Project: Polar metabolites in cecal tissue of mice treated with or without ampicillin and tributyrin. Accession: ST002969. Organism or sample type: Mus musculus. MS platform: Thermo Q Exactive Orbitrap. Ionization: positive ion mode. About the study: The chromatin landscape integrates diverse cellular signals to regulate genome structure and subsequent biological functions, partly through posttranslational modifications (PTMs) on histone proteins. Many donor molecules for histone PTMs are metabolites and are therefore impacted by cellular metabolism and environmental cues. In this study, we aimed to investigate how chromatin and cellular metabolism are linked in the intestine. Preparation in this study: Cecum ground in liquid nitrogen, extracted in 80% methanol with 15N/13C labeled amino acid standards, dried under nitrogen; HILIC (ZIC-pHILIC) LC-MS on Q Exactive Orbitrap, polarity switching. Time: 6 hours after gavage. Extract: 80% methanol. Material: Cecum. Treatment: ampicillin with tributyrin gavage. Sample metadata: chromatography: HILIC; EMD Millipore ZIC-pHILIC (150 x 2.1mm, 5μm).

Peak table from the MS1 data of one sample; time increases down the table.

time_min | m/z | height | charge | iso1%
13.90 | 118.122 | 9.8e4 | - | -
13.90 | 158.154 | 9.5e4 | - | -
13.90 | 245.113 | 8.9e4 | - | -
13.90 | 315.158 | 8.7e4 | - | -
13.90 | 360.070 | 7.6e4 | - | -
13.90 | 137.046 | 7.5e4 | - | -
13.90 | 201.016 | 5.6e4 | - | -
13.91 | 773.078 | 4.7e5 | 1 | 20
13.91 | 523.049 | 2.0e5 | 1 | 12
13.91 | 539.023 | 1.1e5 | 1 | 12
13.91 | 458.237 | 7.0e4 | 2 | 49
13.93 | 361.183 | 6.0e5 | - | -
13.93 | 190.119 | 3.5e5 | - | -
13.93 | 85.048 | 1.8e5 | - | -
13.93 | 265.092 | 1.1e5 | - | -
13.93 | 247.129 | 5.9e4 | - | -
13.93 | 272.172 | 5.6e4 | - | -
13.94 | 528.242 | 1.3e5 | 2 | 52
13.94 | 733.847 | 8.8e4 | 2 | 72
13.97 | 478.140 | 8.2e4 | 1 | 18
14.00 | 276.119 | 3.0e5 | - | -
14.00 | 310.113 | 3.0e5 | - | -
14.00 | 69.033 | 2.6e5 | - | -
14.00 | 155.107 | 1.1e5 | - | -
14.00 | 751.096 | 3.0e5 | 1 | 25
14.03 | 104.107 | 5.6e5 | - | -
14.03 | 100.076 | 5.6e5 | - | -
14.03 | 59.037 | 1.8e5 | - | -
14.03 | 274.092 | 1.6e5 | - | -
14.03 | 103.061 | 1.4e5 | - | -
14.03 | 85.028 | 1.3e5 | - | -
14.03 | 482.154 | 1.0e5 | 1 | 19
14.06 | 253.032 | 3.8e5 | - | -
14.06 | 252.040 | 2.0e5 | - | -
14.06 | 101.060 | 1.5e5 | - | -
14.06 | 80.964 | 1.3e5 | - | -
14.06 | 132.056 | 1.2e5 | - | -
14.06 | 149.077 | 1.0e5 | - | -
14.09 | 131.047 | 3.9e5 | - | -
14.09 | 376.051 | 3.5e5 | - | -
14.09 | 358.164 | 2.0e5 | - | -
14.10 | 522.121 | 3.4e5 | 1 | 15
14.10 | 574.095 | 2.1e5 | 1 | 19
14.10 | 753.092 | 8.3e4 | 1 | 20
14.12 | 56.050 | 6.1e5 | - | -
14.12 | 127.019 | 4.7e5 | - | -
14.12 | 188.128 | 1.9e5 | - | -
14.12 | 113.034 | 1.9e5 | - | -
14.12 | 58.065 | 1.2e5 | - | -
14.12 | 342.139 | 1.2e5 | - | -
14.13 | 626.081 | 5.0e5 | 1 | 18
14.13 | 647.136 | 1.8e5 | 1 | 18
14.13 | 772.150 | 1.4e5 | 1 | 29
14.15 | 102.128 | 5.1e5 | - | -
14.15 | 342.166 | 2.7e5 | - | -
14.15 | 147.018 | 2.4e5 | - | -
14.15 | 169.044 | 1.9e5 | - | -
14.15 | 85.052 | 1.3e5 | - | -
14.15 | 75.031 | 1.1e5 | - | -
14.15 | 84.056 | 1.1e5 | - | -
14.19 | 85.048 | 5.7e5 | - | -
14.19 | 203.114 | 2.8e5 | - | -
14.19 | 145.108 | 1.8e5 | - | -
14.19 | 170.081 | 1.4e5 | - | -
14.19 | 150.113 | 1.4e5 | - | -
14.22 | 198.124 | 5.3e5 | - | -
14.22 | 100.050 | 1.3e5 | - | -
14.22 | 342.130 | 1.3e5 | - | -
14.25 | 187.144 | 4.9e5 | - | -
14.25 | 103.061 | 1.4e5 | - | -
14.28 | 161.129 | 1.3e5 | - | -
14.28 | 147.019 | 7.7e4 | - | -
14.29 | 486.286 | 6.5e4 | 2 | 48
14.31 | 238.135 | 3.4e5 | - | -
14.31 | 189.087 | 1.3e5 | - | -
14.31 | 168.077 | 1.1e5 | - | -
14.31 | 111.092 | 9.6e4 | - | -
14.31 | 291.119 | 7.7e4 | - | -
14.31 | 168.096 | 6.9e4 | - | -
14.31 | 122.071 | 6.3e4 | - | -
14.32 | 773.078 | 5.1e5 | 1 | 20
14.32 | 475.263 | 1.3e5 | 1 | 20
14.32 | 664.786 | 6.5e4 | 2 | 76
14.32 | 789.050 | 6.4e4 | 1 | 30
14.35 | 309.129 | 6.7e5 | 1 | 13
14.35 | 120.102 | 4.8e5 | - | -
14.35 | 255.098 | 4.7e5 | 1 | 15
14.35 | 304.150 | 2.3e5 | - | -
14.35 | 58.065 | 1.4e5 | - | -
14.35 | 101.034 | 1.1e5 | - | -
14.35 | 273.148 | 1.1e5 | - | -
14.35 | 231.098 | 1.0e5 | - | -
14.35 | 127.087 | 1.0e5 | - | -
14.35 | 232.093 | 9.1e4 | - | -
14.35 | 201.054 | 7.6e4 | - | -
14.35 | 264.071 | 6.6e4 | - | -
14.35 | 523.049 | 2.5e5 | 1 | 12
14.35 | 539.023 | 1.1e5 | 1 | 12
14.35 | 795.060 | 8.0e4 | 1 | 18
14.35 | 811.033 | 5.8e4 | 1 | 20
14.38 | 169.058 | 3.1e5 | - | -
14.38 | 157.074 | 2.1e5 | - | -
14.38 | 175.108 | 1.6e5 | - | -
14.38 | 185.032 | 1.4e5 | - | -
14.38 | 163.978 | 1.2e5 | - | -
14.38 | 87.092 | 1.1e5 | - | -
14.38 | 139.050 | 1.0e5 | - | -
14.38 | 119.058 | 8.7e4 | - | -
14.38 | 398.033 | 6.7e4 | - | -
14.38 | 164.085 | 6.5e4 | - | -
14.38 | 126.066 | 6.1e4 | - | -
14.38 | 508.106 | 6.8e4 | - | -
14.41 | 148.004 | 3.1e5 | - | -
14.41 | 409.182 | 2.2e5 | 1 | 18
14.41 | 63.064 | 1.6e5 | - | -
14.41 | 156.102 | 1.4e5 | - | -
14.41 | 246.080 | 9.7e4 | - | -
14.41 | 198.076 | 9.6e4 | - | -
14.41 | 151.035 | 9.4e4 | - | -
14.41 | 118.079 | 7.6e4 | - | -
14.41 | 116.107 | 6.9e4 | - | -
14.41 | 117.102 | 6.4e4 | - | -
14.41 | 194.102 | 6.1e4 | - | -
14.44 | 162.076 | 4.1e5 | - | -
14.44 | 117.066 | 1.5e5 | - | -
14.44 | 216.087 | 1.2e5 | - | -
14.44 | 132.066 | 1.0e5 | - | -
14.44 | 169.986 | 8.5e4 | - | -
14.44 | 341.157 | 8.2e4 | - | -
14.44 | 286.054 | 7.1e4 | - | -
14.44 | 170.092 | 6.2e4 | - | -
14.44 | 81.045 | 5.9e4 | - | -
14.47 | 271.153 | 4.7e5 | 2 | 25
14.47 | 144.982 | 4.2e5 | - | -
14.47 | 116.034 | 3.4e5 | - | -
14.47 | 171.017 | 3.0e5 | - | -
14.47 | 146.980 | 2.1e5 | - | -
14.47 | 272.172 | 2.0e5 | - | -
14.47 | 74.024 | 1.5e5 | - | -
14.47 | 203.103 | 1.1e5 | - | -
14.47 | 134.058 | 1.1e5 | - | -
14.47 | 79.043 | 1.1e5 | - | -
14.47 | 292.120 | 1.0e5 | - | -
14.47 | 329.193 | 9.7e4 | - | -
14.47 | 364.121 | 9.7e4 | - | -
14.47 | 247.129 | 9.3e4 | - | -
14.47 | 175.144 | 8.8e4 | - | -
14.47 | 118.122 | 8.5e4 | - | -
14.47 | 218.102 | 7.1e4 | - | -
14.47 | 230.125 | 7.1e4 | - | -
14.47 | 64.016 | 6.8e4 | - | -
14.47 | 222.097 | 6.4e4 | - | -
14.47 | 111.075 | 6.4e4 | - | -
14.47 | 76.076 | 6.0e4 | - | -
14.47 | 303.178 | 5.9e4 | - | -
14.48 | 541.299 | 2.7e5 | 1 | 30
14.48 | 477.212 | 1.9e5 | - | -
14.48 | 447.221 | 8.1e4 | 1 | 18
14.51 | 248.113 | 4.2e5 | 1 | 14
14.51 | 276.167 | 2.8e5 | - | -
14.51 | 365.106 | 2.6e5 | 1 | 15
14.51 | 250.051 | 2.3e5 | - | -
14.51 | 234.077 | 1.8e5 | - | -
14.51 | 136.590 | 1.7e5 | - | -
14.51 | 167.013 | 1.7e5 | - | -
14.51 | 89.079 | 1.2e5 | - | -
14.51 | 158.081 | 1.0e5 | - | -
14.51 | 363.187 | 9.2e4 | - | -
14.51 | 288.119 | 8.1e4 | - | -
14.51 | 137.046 | 7.4e4 | - | -
14.51 | 157.061 | 5.9e4 | - | -
14.54 | 244.166 | 2.2e5 | - | -
14.54 | 381.080 | 1.7e5 | - | -
14.54 | 116.082 | 1.7e5 | - | -
14.54 | 100.039 | 9.1e4 | - | -
14.54 | 83.085 | 8.5e4 | - | -
14.54 | 189.098 | 8.4e4 | - | -
14.54 | 323.181 | 7.8e4 | - | -
14.54 | 490.160 | 2.0e5 | 1 | 18
14.54 | 475.178 | 1.1e5 | 1 | 18
14.57 | 233.113 | 2.9e5 | - | -
14.57 | 103.086 | 2.5e5 | - | -
14.57 | 318.130 | 1.9e5 | - | -
14.57 | 145.119 | 1.3e5 | - | -
14.57 | 148.060 | 1.2e5 | - | -
14.57 | 253.122 | 1.2e5 | - | -
14.57 | 240.098 | 1.1e5 | - | -
14.57 | 204.134 | 1.1e5 | - | -
14.57 | 284.080 | 1.0e5 | - | -
14.60 | 227.114 | 5.2e5 | 1 | 12
14.60 | 291.098 | 1.7e5 | - | -
14.60 | 206.102 | 1.2e5 | - | -
14.60 | 214.099 | 1.0e5 | - | -
14.61 | 686.099 | 2.2e5 | 1 | 28
14.61 | 457.169 | 1.8e5 | 1 | 22
14.61 | 688.115 | 1.4e5 | - | -
14.61 | 702.072 | 8.3e4 | 1 | 29
14.63 | 238.045 | 4.1e5 | - | -
14.63 | 254.019 | 2.6e5 | - | -
14.63 | 150.076 | 1.9e5 | - | -
